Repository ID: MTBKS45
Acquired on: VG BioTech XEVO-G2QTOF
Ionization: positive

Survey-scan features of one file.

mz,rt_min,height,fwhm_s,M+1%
146.165,0.70,3.1e3,3,8
152.037,0.72,1.0e3,4,-
242.001,0.72,9.4e2,4,-
268.948,0.72,8.2e2,3,-
384.927,0.72,6.8e2,3,-
223.990,0.72,6.6e3,3,-
214.919,0.72,2.7e3,4,-
151.036,0.73,4.4e3,4,-
182.964,0.73,3.4e3,3,-
112.007,0.73,3.3e3,4,-
114.988,0.73,1.6e3,3,-
110.009,0.73,1.8e4,4,-
111.010,0.73,3.3e3,4,-
239.968,0.73,2.1e3,3,20
202.972,0.73,1.9e3,3,-
426.901,0.73,1.5e3,3,-
442.879,0.73,1.4e3,3,42
200.974,0.73,5.6e3,4,-
224.992,0.73,2.3e3,3,-
201.975,0.73,1.8e3,3,-
398.906,0.73,1.0e3,2,-
128.019,0.73,6.2e3,4,-
328.899,0.73,1.4e3,3,-
184.962,0.73,1.3e3,3,-
143.998,0.73,1.2e3,5,-
382.929,0.73,9.3e2,3,-
428.900,0.73,7.8e2,2,-
556.858,0.73,7.3e2,2,-
198.941,0.74,6.6e3,3,16
183.965,0.74,9.9e2,3,-
153.034,0.74,8.5e2,4,-
410.924,0.74,7.1e2,3,-
225.988,0.74,2.6e3,3,17
312.921,0.74,1.6e3,3,-
427.901,0.74,8.0e2,2,-
458.853,0.74,6.9e2,1,-
216.952,0.74,2.7e3,3,-
540.882,0.74,6.6e2,2,-
125.986,0.74,4.4e3,4,-
314.920,0.74,7.0e2,3,17
656.863,0.74,6.6e2,1,-
129.021,0.74,1.4e3,4,-
156.015,0.74,8.9e2,4,20
131.129,0.75,6.1e3,7,-
130.017,0.75,1.1e3,4,10
114.103,0.75,3.2e3,3,-
132.998,0.76,1.0e3,4,-
285.029,0.77,8.6e2,1,-
217.052,0.77,8.2e2,2,-
399.006,0.77,8.1e2,1,41
116.071,0.77,4.2e3,2,9
115.087,0.77,1.2e3,2,-
147.113,0.77,8.0e2,2,-
285.024,0.77,6.9e2,1,-
201.073,0.77,9.0e2,1,-
130.086,0.77,8.0e2,2,8
133.097,0.77,1.9e3,2,-
422.926,0.78,6.9e2,1,-
322.989,0.78,6.5e2,1,31
320.868,0.78,3.5e3,2,-
336.845,0.79,2.1e3,2,-
322.865,0.79,2.0e3,2,-
236.906,0.79,9.4e2,2,-
422.931,0.79,8.9e2,2,-
488.789,0.79,9.0e2,2,-
223.025,0.80,1.2e3,2,-
209.010,0.80,3.9e3,3,8
376.933,0.80,2.5e3,2,-
628.816,0.80,1.4e3,2,-
630.815,0.80,8.1e2,1,-
378.932,0.80,7.4e2,1,-
544.855,0.81,1.1e3,2,-
374.810,0.81,8.5e2,1,-
712.652,0.81,6.7e2,1,-
124.923,0.81,1.9e3,2,-
292.973,0.81,1.5e3,3,-
626.694,0.81,1.3e3,2,-
710.658,0.82,1.1e3,1,-
712.664,0.82,7.0e2,1,-
878.579,0.82,7.1e2,2,36
290.848,0.82,1.7e4,2,6
458.771,0.82,6.6e3,2,-
962.540,0.82,7.4e2,1,-
796.615,0.82,7.0e2,2,-
1048.502,0.82,6.5e2,1,26
206.887,0.82,1.8e4,3,3
542.732,0.82,6.8e3,2,-
544.731,0.82,4.0e3,2,7
460.770,0.82,3.0e3,2,-
462.767,0.82,8.4e2,2,-
628.692,0.82,7.6e2,2,-
294.844,0.82,6.8e2,2,-
964.535,0.82,6.5e2,1,40
122.925,0.82,1.0e4,3,-
374.808,0.82,1.4e3,1,-
231.989,0.82,7.2e2,2,-
712.655,0.82,6.9e2,0,-
670.836,0.83,2.0e3,2,17
670.842,0.83,1.8e3,1,19
502.915,0.83,1.5e3,2,13
418.953,0.83,5.7e3,2,-
334.993,0.83,4.5e3,2,11
586.878,0.83,2.2e3,1,-
189.161,0.83,1.1e3,4,-
420.952,0.83,1.8e3,1,-
588.877,0.83,1.2e3,1,11
349.885,0.83,8.1e2,1,-
251.032,0.84,2.4e4,2,9
380.774,0.84,8.5e2,1,-
214.848,0.84,7.2e2,2,-
419.953,0.84,7.2e2,1,-
265.924,0.84,7.1e2,1,-
189.158,0.84,6.7e2,2,-
292.934,0.84,1.6e3,1,-
547.054,0.84,8.5e2,1,-
231.991,0.84,7.5e2,2,-
181.962,0.84,3.0e3,1,-
547.062,0.84,7.4e2,1,24
463.098,0.84,1.7e3,1,-
306.952,0.84,7.9e2,1,-
208.973,0.85,4.8e3,2,8
196.049,0.85,3.5e3,2,10
212.852,0.85,3.2e3,3,-
214.078,0.85,1.4e3,1,-
421.040,0.85,1.3e3,1,19
280.818,0.85,6.6e2,1,-
435.055,0.85,1.3e3,1,-
214.852,0.85,1.0e3,1,-
394.028,0.85,8.1e2,1,-
324.964,0.85,6.9e2,1,-
425.143,0.85,8.8e2,2,-
213.076,0.85,1.6e4,2,-
222.989,0.85,7.9e3,1,8
387.184,0.85,8.8e2,1,-
392.998,0.85,6.9e2,1,-
407.011,0.85,6.5e2,1,-
296.066,0.86,2.0e3,1,-
215.074,0.86,1.5e3,2,-
349.231,0.86,2.0e3,1,15
116.070,0.86,1.2e3,2,-
158.092,0.86,1.9e3,2,16
175.119,0.86,7.7e4,2,11
157.109,0.86,8.1e2,2,-
104.107,0.86,6.1e3,3,9
222.030,0.87,1.1e3,1,-
349.006,0.87,9.9e2,1,-
130.050,0.87,1.4e4,2,7
147.076,0.87,8.0e3,2,7
185.033,0.87,2.9e3,2,8
174.896,0.87,1.8e3,2,-
258.111,0.87,1.9e3,2,-
184.074,0.87,1.4e3,2,-
323.939,0.87,8.3e2,1,-
310.829,0.87,7.3e2,1,-
240.866,0.87,1.2e3,1,-
189.135,0.87,9.4e2,1,-
139.915,0.88,1.1e3,2,-
252.971,0.88,7.4e2,1,-
296.069,0.89,9.5e2,1,-
252.974,0.89,1.3e3,3,-
214.060,0.89,6.5e2,1,-
159.077,0.90,8.9e2,3,-
148.061,0.90,1.7e3,2,11
184.074,0.90,6.6e2,2,-
271.977,0.94,1.6e3,1,-
236.017,0.94,2.2e3,1,-
133.060,0.94,8.3e2,6,-
234.021,0.94,2.2e4,2,9
265.113,0.94,1.5e3,4,-
467.033,0.94,1.2e3,1,-
819.185,0.94,1.2e3,1,-
662.091,0.94,8.9e2,1,-
191.103,0.94,6.4e2,2,-
370.175,0.94,1.7e3,2,-
235.022,0.94,1.7e3,1,-
586.181,0.94,9.9e2,0,-
429.076,0.95,5.4e3,1,16
624.132,0.95,1.6e3,1,-
430.077,0.95,1.1e3,1,-
198.061,0.95,4.1e3,2,-
342.133,0.95,2.3e3,2,-
196.064,0.95,5.9e4,3,10
586.175,0.95,1.2e3,1,22
343.120,0.95,1.1e3,2,-
313.125,0.95,8.3e2,2,-
391.121,0.96,2.1e4,2,18
311.128,0.96,1.3e4,2,-
141.019,0.96,7.4e2,1,-
344.081,0.96,7.7e2,1,18
116.071,0.97,9.9e3,3,9
553.155,0.97,2.1e3,2,-
312.131,0.97,2.1e3,2,-
182.031,0.97,1.0e3,2,-
633.112,0.97,7.3e2,2,20
263.089,0.97,1.5e3,3,-
407.113,0.97,1.4e3,2,-
344.085,0.97,8.7e2,2,-
358.100,0.97,6.7e3,3,20
212.059,0.97,2.6e3,3,-
381.080,0.97,2.2e3,3,-
407.117,0.97,1.6e3,2,-
612.166,0.97,1.0e3,2,-
250.017,0.97,7.9e2,2,-
396.055,0.97,3.4e3,3,-
175.107,0.97,1.7e3,2,-
302.136,0.98,1.2e3,3,-
553.163,0.98,9.6e2,1,-
177.039,0.98,7.8e2,3,-
476.011,0.98,1.8e3,3,-
513.967,0.98,6.9e2,3,22
327.123,0.98,6.4e2,1,-
332.134,0.98,1.3e3,3,-
197.048,0.98,7.4e2,3,-
398.056,0.98,7.0e2,3,-
302.133,0.98,1.3e3,2,19
553.155,1.00,7.6e2,0,-
503.147,1.00,6.7e2,3,-
175.107,1.01,6.5e2,1,-
309.096,1.01,8.0e2,8,-
118.086,1.03,1.0e3,4,9
308.092,1.06,5.8e3,15,-
179.049,1.06,9.2e2,5,-
346.048,1.06,7.8e2,5,-
147.079,1.08,6.6e2,1,-
234.023,1.11,6.8e2,1,-
263.088,1.12,1.0e3,9,-
263.091,1.14,1.2e3,1,-
175.022,1.23,6.5e2,1,-
212.060,1.31,2.2e3,3,-
118.086,1.32,1.1e3,3,-
196.062,1.34,6.7e2,1,-
196.065,1.35,8.1e2,4,-
344.085,1.38,9.2e2,2,-
302.136,1.39,1.7e3,2,-
182.031,1.39,1.0e3,2,-
158.962,1.42,7.5e2,2,-
175.118,1.43,8.1e2,1,14
169.037,1.44,2.1e3,5,-
175.120,1.49,9.8e2,6,-
233.061,1.50,7.9e2,3,-
196.064,1.51,9.1e2,0,-
308.093,1.54,1.9e4,7,-
179.049,1.54,2.6e3,7,-
310.092,1.54,1.5e3,6,-
309.096,1.55,3.0e3,6,-
233.060,1.56,1.0e3,3,-
162.023,1.56,9.0e2,6,-
158.962,1.58,9.2e2,3,-
141.959,1.59,1.1e3,9,11
158.962,1.60,9.0e2,8,-
308.091,1.66,9.2e2,2,-
411.011,1.73,7.8e2,3,-
359.103,1.73,1.5e3,3,-
132.048,1.73,7.6e2,2,-
308.094,1.73,6.7e2,4,-
795.153,1.74,1.2e3,1,33
196.047,1.74,1.4e4,3,-
128.054,1.74,7.7e2,1,-
358.101,1.74,8.7e3,3,-
396.056,1.74,1.1e3,2,18
146.064,1.74,1.2e3,2,-
360.098,1.74,1.0e3,2,-
197.050,1.74,1.4e3,2,-
198.044,1.75,1.5e3,2,-
270.099,1.76,6.4e2,1,-
332.136,1.76,3.4e3,3,25
130.050,1.78,1.0e3,5,-
158.962,1.80,8.0e2,5,-
165.056,1.81,2.5e3,3,-
136.076,1.81,1.1e3,3,-
182.082,1.81,5.6e3,3,-
183.085,1.82,7.4e2,3,-
175.120,1.82,6.5e2,3,-
145.050,1.83,1.2e3,2,13
247.059,1.83,6.7e2,2,-
470.111,1.83,1.3e3,2,39
163.061,1.84,6.8e2,1,-
241.156,1.84,8.5e2,6,-
127.039,1.84,8.3e2,3,-
121.065,1.86,1.1e3,3,-
133.108,1.90,6.8e2,1,13
210.063,1.93,1.4e3,2,-
372.116,1.93,1.1e3,2,-
132.102,1.97,1.2e4,3,9
314.184,2.02,9.1e2,2,-
180.089,2.02,2.0e3,2,13
229.157,2.03,7.0e2,1,-
314.186,2.04,8.3e2,1,-
254.162,2.05,1.1e3,2,11
124.040,2.08,6.8e2,3,14
253.129,2.08,6.9e2,3,-
291.084,2.09,8.2e2,2,-
307.106,2.09,6.8e2,1,-
306.102,2.10,3.5e3,2,-
146.061,2.12,7.7e2,2,-
286.141,2.19,1.2e3,3,9
209.045,2.20,1.3e3,2,-
180.066,2.20,7.7e2,2,-
226.072,2.20,4.0e3,3,11
210.077,2.22,1.7e3,2,14
146.064,2.24,1.6e3,3,-
138.055,2.27,8.0e2,3,16
454.170,2.34,9.6e2,1,-
166.087,2.35,2.2e4,3,-
120.081,2.35,1.3e4,2,14
131.049,2.35,1.2e3,2,6
167.090,2.36,2.6e3,3,-
485.214,2.36,1.9e3,3,-
149.060,2.36,1.1e3,2,13
240.051,2.38,8.4e3,3,14
384.116,2.39,1.1e3,1,-
384.119,2.40,9.0e2,1,33
365.194,2.41,9.2e2,4,-
158.082,2.41,3.1e3,5,11
358.091,2.44,1.7e3,4,-
231.051,2.45,1.4e3,3,-
312.131,2.45,1.1e3,2,21
127.040,2.45,1.4e3,2,12
333.059,2.46,1.7e3,2,-
312.135,2.46,7.0e2,1,-
225.077,2.47,1.5e3,3,-
220.119,2.48,3.1e3,2,-
206.046,2.49,9.9e2,3,-
220.117,2.52,7.2e2,1,-
225.077,2.52,1.4e3,3,-
158.081,2.54,7.0e2,4,15
192.142,2.55,1.2e3,3,-
392.101,2.60,6.9e2,2,-
188.112,2.60,7.1e2,2,-
238.094,2.61,8.3e2,2,-
158.962,2.65,1.8e3,23,-
186.957,2.80,7.4e2,5,-
188.071,2.84,7.8e3,2,15
205.098,2.84,3.6e3,2,21
182.049,2.85,1.0e3,1,-
343.109,2.85,8.3e2,2,-
536.131,2.86,1.0e3,3,-
180.052,2.86,5.8e3,3,9
342.105,2.86,4.5e3,3,-
162.041,2.86,2.5e3,3,-
114.037,2.86,1.1e3,2,-
132.048,2.86,2.2e3,3,-
324.094,2.86,2.3e3,3,22
395.016,2.88,8.4e2,4,31
342.111,2.91,7.3e2,1,-
186.957,2.94,6.8e2,3,-
425.087,3.02,1.5e3,1,-
207.065,3.02,1.2e4,6,14
225.077,3.03,4.6e3,3,-
175.040,3.03,9.2e2,1,12
404.156,3.03,1.5e3,2,-
440.042,3.03,8.9e2,2,46
425.082,3.03,1.2e3,1,-
252.110,3.03,5.0e3,3,-
202.127,3.03,3.4e3,2,-
414.163,3.04,2.7e3,2,23
253.113,3.05,7.4e2,3,-
130.066,3.07,2.8e3,3,11
208.065,3.07,1.4e3,3,-
209.057,3.07,7.3e2,2,-
369.113,3.07,3.0e3,3,20
369.117,3.13,7.5e2,2,-
353.135,3.18,1.9e3,3,-
186.957,3.23,8.1e2,7,-
207.066,3.25,3.2e3,3,18
440.153,3.25,6.9e2,1,-
353.135,3.26,3.1e3,2,20
111.020,3.28,6.8e2,5,-
374.120,3.30,9.2e2,2,-
186.956,3.34,6.5e2,2,-
226.079,3.36,1.1e3,3,-
440.037,3.36,8.9e2,2,-
207.066,3.37,1.7e4,3,13
425.084,3.37,1.5e3,3,-
224.068,3.37,1.0e3,3,-
225.076,3.37,6.3e3,3,-
175.039,3.37,1.2e3,2,-
386.120,3.37,7.2e2,2,-
538.191,3.40,1.5e3,3,-
186.956,3.41,6.7e2,3,-
111.020,3.42,7.0e2,1,-
207.138,3.43,1.3e3,2,-
182.064,3.43,7.5e2,2,-
194.067,3.44,8.2e2,3,23
193.126,3.44,1.9e3,2,-
189.128,3.44,7.1e2,2,-
209.154,3.47,1.4e3,2,-
425.084,3.47,8.7e2,1,-
404.152,3.48,7.9e2,2,24
237.070,3.50,4.2e3,3,-
160.075,3.50,3.5e3,2,-
399.122,3.50,2.9e3,3,24
238.073,3.51,6.6e2,2,-
233.085,3.52,6.6e2,0,-
233.083,3.53,7.8e2,1,22
354.118,3.53,2.7e3,2,-
425.158,3.55,1.0e3,3,24
149.096,3.55,6.4e2,1,-
191.143,3.55,9.8e2,3,-
225.149,3.55,7.9e2,2,-
